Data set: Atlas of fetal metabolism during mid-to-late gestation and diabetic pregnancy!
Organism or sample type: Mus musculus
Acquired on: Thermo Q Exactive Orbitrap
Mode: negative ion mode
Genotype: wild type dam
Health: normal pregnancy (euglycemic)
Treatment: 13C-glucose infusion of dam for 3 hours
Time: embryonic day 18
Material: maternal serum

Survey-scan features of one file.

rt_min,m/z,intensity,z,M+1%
16.86,116.961,1.2e5,-,-
16.86,648.699,1.2e5,-,-
16.86,216.930,1.2e5,-,-
16.86,146.985,1.1e5,-,-
16.86,632.725,1.1e5,-,-
16.86,814.602,1.1e5,-,-
16.86,204.952,1.1e5,-,-
16.86,391.817,1.1e5,-,-
16.86,194.906,1.1e5,-,-
16.86,506.752,9.9e4,-,-
16.86,204.932,9.6e4,-,-
16.86,72.951,8.8e4,-,-
16.86,100.991,8.5e4,-,-
16.86,72.961,8.3e4,-,-
16.86,159.964,8.3e4,-,-
16.86,282.902,7.9e4,-,-
16.86,160.893,7.5e4,-,-
16.86,271.877,6.8e4,-,-
16.86,100.978,6.4e4,-,-
16.92,466.760,3.6e5,-,-
16.92,564.717,2.7e5,-,-
16.92,138.957,2.7e5,-,-
16.92,400.788,2.5e5,-,-
16.92,360.835,2.4e5,-,-
16.92,115.974,2.4e5,-,-
16.92,586.699,2.3e5,-,-
16.92,203.907,2.1e5,-,-
16.92,526.762,2.0e5,-,-
16.92,116.962,2.0e5,-,-
16.92,138.946,1.9e5,-,-
16.92,116.953,1.9e5,-,-
16.92,182.955,1.8e5,-,-
16.92,444.778,1.6e5,-,-
16.92,138.984,1.4e5,-,-
16.92,670.682,1.4e5,-,-
16.92,98.947,1.3e5,-,-
16.92,182.937,1.2e5,-,-
16.92,325.845,1.1e5,-,-
16.92,588.698,9.9e4,-,-
16.92,588.762,9.3e4,-,-
16.92,180.951,8.4e4,-,-
16.92,456.775,8.1e4,-,-
16.92,506.778,6.7e4,-,-
16.92,138.929,6.3e4,-,-
16.92,204.892,6.2e4,-,-
16.92,198.831,6.0e4,-,-
16.92,362.833,5.1e4,-,-
16.97,382.842,2.9e5,-,-
16.97,504.780,2.4e5,-,-
16.97,116.974,2.0e5,-,-
16.97,406.822,2.0e5,-,-
16.97,285.853,2.0e5,-,-
16.97,284.885,2.0e5,-,-
16.97,220.850,1.8e5,-,-
16.97,182.903,1.5e5,-,-
16.97,482.733,1.4e5,-,-
16.97,242.894,1.4e5,-,-
16.97,520.728,1.4e5,-,-
16.97,542.736,1.2e5,-,-
16.97,566.716,1.2e5,-,-
16.97,224.882,1.1e5,-,-
16.97,116.941,1.1e5,-,-
16.97,602.673,1.1e5,-,-
16.97,220.895,1.0e5,-,-
16.97,256.869,9.4e4,-,-
16.97,220.877,9.0e4,-,-
16.97,708.637,8.9e4,-,-
16.97,626.718,8.0e4,-,-
16.97,384.840,8.0e4,-,-
16.97,285.874,7.6e4,-,-
16.97,360.860,7.2e4,-,-
16.97,604.671,6.4e4,-,-
16.97,830.575,5.3e4,-,-
16.97,220.872,4.8e4,-,-
16.97,97.963,4.4e4,-,-
17.03,414.764,2.3e5,-,-
17.03,458.754,2.2e5,-,-
17.03,218.913,1.9e5,-,-
17.03,141.972,1.7e5,-,-
17.03,177.930,1.7e5,-,-
17.03,138.898,1.6e5,-,-
17.03,374.772,1.4e5,-,-
17.03,220.974,1.4e5,-,-
17.03,262.903,1.3e5,-,-
17.03,580.691,1.2e5,-,-
17.03,240.856,9.7e4,-,-
17.03,106.992,7.6e4,-,-
17.03,460.752,7.5e4,-,-
17.03,182.866,7.1e4,-,-
17.03,416.762,7.0e4,-,-
17.03,72.952,6.9e4,-,-
17.03,604.736,6.6e4,-,-
17.03,438.770,6.4e4,-,-
17.03,664.673,6.3e4,-,-
17.03,582.690,5.8e4,-,-
17.03,642.691,4.9e4,-,-
17.03,236.819,4.6e4,-,-
17.09,116.972,3.4e5,-,-
17.09,116.954,2.2e5,-,-
17.09,422.796,1.9e5,-,-
17.09,398.816,1.9e5,-,-
17.09,436.772,1.7e5,-,-
17.09,220.920,1.6e5,-,-
17.09,182.954,1.6e5,-,-
17.09,97.982,1.3e5,-,-
17.09,496.710,1.3e5,-,-
17.09,294.824,1.2e5,-,-
17.09,520.754,1.2e5,-,-
17.09,72.985,1.1e5,-,-
17.09,72.975,1.1e5,-,-
17.09,160.969,1.0e5,-,-
17.09,161.002,1.0e5,-,-
17.09,116.964,8.0e4,-,-
17.09,159.005,7.6e4,-,-
17.09,198.933,6.2e4,-,-
17.09,198.978,5.8e4,-,-
17.09,474.727,5.7e4,-,-
17.09,154.965,4.9e4,-,-
17.09,400.814,4.8e4,-,-
17.09,522.752,4.5e4,-,-
17.09,202.900,4.1e4,-,-
17.09,182.945,4.0e4,-,-
17.09,150.946,2.9e4,-,-
17.14,116.991,3.2e5,-,-
17.14,160.941,7.8e4,-,-
17.14,182.938,7.2e4,-,-
17.14,100.963,5.6e4,-,-
17.14,232.904,5.0e4,-,-
17.14,72.970,4.6e4,-,-
17.14,498.707,4.2e4,-,-
17.14,150.958,4.0e4,-,-
17.20,116.945,2.5e5,-,-
17.20,138.923,1.1e5,-,-
17.20,160.971,7.9e4,-,-
17.20,220.852,7.6e4,-,-
17.20,194.948,6.8e4,-,-
17.20,174.923,5.6e4,-,-
17.20,202.917,4.4e4,-,-
17.20,846.549,3.8e4,-,-
17.26,116.955,1.5e5,-,-
17.26,100.973,1.1e5,-,-
17.26,968.485,3.2e4,-,-
17.31,116.945,2.1e5,-,-
17.31,160.927,7.5e4,-,-
17.37,182.991,1.1e5,-,-
17.37,184.987,3.7e4,-,-
17.37,517.743,2.6e4,-,-
17.37,146.978,2.2e4,-,-
17.37,114.956,1.8e4,-,-
17.42,537.752,2.5e4,-,-
17.42,832.573,2.0e4,-,-
17.42,250.144,1.9e4,-,-
17.42,628.690,1.6e4,-,-
17.48,457.774,3.5e4,-,-
17.48,185.026,3.2e4,-,-
17.48,184.951,2.9e4,-,-
17.48,694.662,2.6e4,-,-
17.48,754.663,2.4e4,-,-
17.48,800.626,2.3e4,-,-
17.48,407.815,2.1e4,-,-
17.48,590.735,1.8e4,-,-
17.48,624.706,1.7e4,-,-
17.54,487.775,2.6e4,-,-
17.54,776.645,2.3e4,-,-
17.54,816.599,2.1e4,-,-
17.54,938.537,1.9e4,-,-
17.54,732.655,1.9e4,-,-
17.60,501.770,4.2e4,-,-
17.60,920.565,3.8e4,-,-
17.60,509.756,2.8e4,-,-
17.60,623.707,2.5e4,-,-
17.60,906.590,1.8e4,-,-
17.60,685.676,1.8e4,-,-
17.65,440.801,1.0e5,1,41
17.65,387.819,3.5e4,-,-
17.65,615.720,3.0e4,-,-
17.65,760.673,2.6e4,-,-
17.65,479.788,2.4e4,-,-
17.65,380.831,2.3e4,-,-
17.65,612.716,2.1e4,-,-
17.65,684.677,2.1e4,-,-
17.65,616.720,2.0e4,-,-
17.65,729.672,1.8e4,-,-
17.65,367.846,1.7e4,-,-
17.65,204.880,1.7e4,-,-
17.65,734.655,1.7e4,-,-
17.65,710.696,1.5e4,-,-
17.71,904.592,4.5e4,-,-
17.71,607.734,2.7e4,-,-
17.71,678.688,2.3e4,-,-
17.71,657.711,2.3e4,-,-
17.71,665.698,2.2e4,-,-
17.71,716.681,2.2e4,-,-
17.71,429.810,2.2e4,-,-
17.71,616.751,2.1e4,-,-
17.71,421.823,1.9e4,-,-
17.71,627.730,1.7e4,-,-
17.71,922.563,1.7e4,-,-
17.77,554.752,1.4e5,-,-
17.77,594.744,6.3e4,-,-
